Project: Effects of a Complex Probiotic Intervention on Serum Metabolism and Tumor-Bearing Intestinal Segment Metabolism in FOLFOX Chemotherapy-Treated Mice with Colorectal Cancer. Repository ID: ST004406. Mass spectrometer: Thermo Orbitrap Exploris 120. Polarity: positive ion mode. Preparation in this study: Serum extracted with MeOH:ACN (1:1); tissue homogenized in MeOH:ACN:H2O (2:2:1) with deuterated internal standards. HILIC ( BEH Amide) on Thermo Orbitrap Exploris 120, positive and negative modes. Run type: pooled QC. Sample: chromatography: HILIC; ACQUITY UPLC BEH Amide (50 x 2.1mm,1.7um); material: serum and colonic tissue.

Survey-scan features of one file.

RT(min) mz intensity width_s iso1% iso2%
0.25 790.247 2.3e7 3 72 58
0.25 610.183 1.6e7 2 - -
0.25 864.266 9.5e6 3 75 61
0.25 684.202 5.9e6 2 - -
0.26 628.194 4.9e8 3 58 41
0.26 702.212 3.9e8 3 65 50
0.26 554.175 3.1e8 3 50 33
0.26 776.231 2.0e8 3 74 57
0.26 371.101 9.0e7 3 30 17
0.26 850.250 8.2e7 3 79 67
0.26 642.209 5.1e7 3 58 42
0.26 716.228 4.2e7 3 70 49
0.26 568.191 3.8e7 3 52 36
0.26 924.269 3.0e7 3 86 87
0.26 445.119 2.6e7 3 37 20
0.26 480.157 2.5e7 3 43 27
0.26 537.147 2.4e7 2 50 32
0.26 656.225 2.1e7 3 57 46
0.26 708.511 1.8e7 3 49 14
0.26 730.244 1.7e7 3 59 44
0.26 429.372 1.6e7 2 45 8
0.26 536.165 1.6e7 3 - -
0.26 223.063 1.2e7 3 - -
0.26 998.288 1.2e7 3 101 97
0.26 680.479 1.2e7 3 48 -
0.26 519.138 1.2e7 3 42 28
0.26 649.123 1.1e7 3 48 45
0.26 78.135 1.1e7 2 - -
0.26 582.206 1.1e7 3 53 42
0.26 355.069 1.1e7 3 35 14
0.26 804.263 1.0e7 3 63 56
0.26 575.105 9.5e6 2 43 32
0.26 494.172 9.5e6 2 43 22
0.26 297.082 8.7e6 3 15 -
0.26 248.058 8.4e6 3 - -
0.26 663.453 8.2e6 3 44 -
0.26 723.142 7.6e6 3 56 53
0.26 70.022 6.9e6 2 - -
0.26 612.163 6.5e6 2 - -
0.26 1073.307 6.0e6 3 97 51
0.26 736.542 6.0e6 3 39 -
0.26 1072.306 5.5e6 3 - -
0.26 613.163 5.5e6 2 - -
0.26 299.061 5.4e6 3 - -
0.26 633.150 4.9e6 2 - -
0.26 559.131 4.9e6 2 53 -
0.26 686.183 4.6e6 3 - -
0.26 878.281 4.3e6 3 - -
0.26 688.157 4.1e6 2 - -
0.26 634.539 3.9e6 3 - -
0.26 879.282 3.8e6 3 82 36
0.26 593.156 3.8e6 3 - -
0.27 536.503 6.5e7 2 - -
0.27 421.317 6.0e7 2 - -
0.27 502.316 5.8e7 2 - -
0.27 530.347 5.5e7 2 - -
0.27 393.286 4.7e7 2 - -
0.27 538.519 3.4e7 2 - -
0.27 463.130 3.1e7 3 40 25
0.27 376.259 2.1e7 2 - -
0.27 340.230 9.1e6 2 - -
0.27 532.353 3.8e6 3 - -
0.27 504.321 3.7e6 2 - -
0.28 280.263 6.8e6 3 - -
0.28 424.363 3.8e6 3 - -
0.29 460.269 1.9e8 2 - -
0.29 415.211 1.2e8 2 27 -
0.29 228.195 8.0e6 3 - -
0.29 339.289 3.9e6 3 - -
0.30 820.524 1.1e7 4 47 -
0.31 758.568 3.0e8 2 47 -
0.31 760.583 2.6e8 2 44 11
0.31 732.553 8.2e7 3 44 -
0.31 734.568 4.1e7 3 41 11
0.31 756.553 2.6e7 3 44 -
0.31 84.286 1.4e7 2 - -
0.31 724.527 1.3e7 2 53 19
0.31 730.537 1.2e7 3 45 -
0.31 748.527 1.2e7 2 47 -
0.31 718.573 1.0e7 2 - -
0.31 750.542 9.8e6 2 47 -
0.31 768.552 9.1e6 4 43 -
0.31 746.567 7.7e6 2 53 -
0.31 752.558 6.2e6 2 45 -
0.31 764.521 5.1e6 2 - -
0.31 84.621 5.1e6 2 - -
0.31 744.552 5.0e6 3 43 -
0.31 774.541 4.6e6 3 62 -
0.31 766.536 3.9e6 4 39 -
0.33 706.537 1.9e7 3 39 9
0.33 754.536 7.1e6 5 42 -
0.33 720.552 5.3e6 3 - -
0.33 704.521 3.6e6 3 - -
0.34 796.524 7.3e6 5 53 -
0.34 798.539 7.1e6 4 41 17
0.34 102.128 5.9e6 6 - -
0.36 332.331 2.8e7 7 27 3
0.37 189.066 1.1e7 5 - -
0.37 237.123 9.4e6 5 13 -
0.37 221.095 7.8e6 5 9 5
